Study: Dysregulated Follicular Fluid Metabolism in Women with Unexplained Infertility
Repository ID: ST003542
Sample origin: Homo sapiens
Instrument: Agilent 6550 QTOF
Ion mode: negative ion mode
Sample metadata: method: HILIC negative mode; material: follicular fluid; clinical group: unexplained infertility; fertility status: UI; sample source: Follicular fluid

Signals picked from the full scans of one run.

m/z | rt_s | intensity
201.8340 | 1012 | 1.0e3
218.9889 | 1012 | 7.2e2
260.8143 | 1012 | 6.9e2
247.0987 | 1012 | 3.7e2
337.9266 | 1015 | 1.0e3
179.8419 | 1015 | 5.6e2
265.8511 | 1015 | 5.2e2
121.0298 | 1015 | 4.9e2
113.0239 | 1015 | 4.8e2
253.0214 | 1015 | 3.4e2
103.9196 | 1018 | 5.2e2
325.0175 | 1018 | 4.8e2
112.9871 | 1020 | 5.1e2
201.1044 | 1020 | 2.9e2
110.9418 | 1027 | 8.7e2
125.0240 | 1027 | 8.1e2
143.8860 | 1027 | 7.0e2
112.9392 | 1027 | 5.3e2
154.9305 | 1028 | 7.1e2
203.8004 | 1028 | 6.0e2
198.9215 | 1028 | 4.3e2
306.6969 | 1029 | 8.8e2
146.9000 | 1029 | 3.9e2
201.8336 | 1030 | 8.1e2
138.8694 | 1030 | 7.9e2
308.6944 | 1030 | 7.4e2
310.6922 | 1030 | 5.5e2
143.8674 | 1030 | 4.4e2
193.0532 | 1031 | 6.6e2
148.9508 | 1031 | 3.3e2
175.9597 | 1031 | 3.3e2
154.9337 | 1032 | 9.0e2
146.0249 | 1032 | 4.9e2
208.9114 | 1032 | 4.8e2
185.8761 | 1034 | 3.1e2
190.9972 | 1034 | 2.9e2
177.0398 | 1036 | 6.5e2
128.0093 | 1036 | 5.2e2
127.0021 | 1036 | 3.9e2
122.8953 | 1036 | 3.6e2
